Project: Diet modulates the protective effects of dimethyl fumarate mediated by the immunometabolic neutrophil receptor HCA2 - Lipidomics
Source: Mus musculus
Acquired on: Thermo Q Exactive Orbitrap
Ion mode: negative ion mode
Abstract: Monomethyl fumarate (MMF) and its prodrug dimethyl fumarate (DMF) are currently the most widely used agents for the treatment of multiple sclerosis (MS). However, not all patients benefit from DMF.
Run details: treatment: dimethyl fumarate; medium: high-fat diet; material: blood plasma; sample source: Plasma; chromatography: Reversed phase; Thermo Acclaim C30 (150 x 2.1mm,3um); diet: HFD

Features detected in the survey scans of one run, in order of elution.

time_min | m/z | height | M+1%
15.61 | 1146.614 | 9.9e4 | -
15.61 | 1323.559 | 9.7e4 | -
15.61 | 1605.540 | 8.3e4 | 96
15.61 | 1282.586 | 8.2e4 | 72
15.61 | 962.649 | 6.5e4 | -
15.61 | 1080.641 | 4.1e4 | -
15.61 | 1183.721 | 4.0e4 | -
15.64 | 1537.552 | 1.3e5 | 77
15.64 | 1483.584 | 9.5e4 | 71
15.64 | 944.678 | 5.4e4 | 78
15.64 | 1259.584 | 4.6e4 | -
15.64 | 1619.559 | 4.2e4 | 78
15.66 | 1325.564 | 5.2e4 | -
15.66 | 1122.604 | 4.1e4 | -
15.66 | 1597.514 | 4.0e4 | -
15.69 | 1496.924 | 7.2e5 | 85
15.69 | 1564.911 | 1.2e5 | 73
15.69 | 640.592 | 9.8e4 | 46
15.69 | 1187.755 | 9.3e4 | 73
15.69 | 1391.547 | 6.8e4 | -
15.69 | 1632.897 | 5.2e4 | -
15.69 | 802.487 | 4.5e4 | -
15.69 | 668.623 | 4.2e4 | -
15.69 | 769.626 | 4.1e4 | -
15.69 | 1281.627 | 3.8e4 | -
15.71 | 792.593 | 1.5e5 | 58
15.71 | 1383.877 | 1.2e5 | 80
15.71 | 1451.863 | 7.3e4 | 68
15.71 | 842.631 | 6.0e4 | -
15.71 | 594.586 | 5.5e4 | -
15.71 | 822.603 | 4.4e4 | -
15.74 | 864.616 | 1.8e5 | 56
15.74 | 512.801 | 1.3e5 | -
15.74 | 498.786 | 1.3e5 | -
15.74 | 553.804 | 5.8e4 | -
15.74 | 500.786 | 5.5e4 | -
15.74 | 932.602 | 4.5e4 | -
15.78 | 700.605 | 3.4e5 | -
15.78 | 939.684 | 2.7e5 | 53
15.78 | 874.599 | 2.6e5 | 49
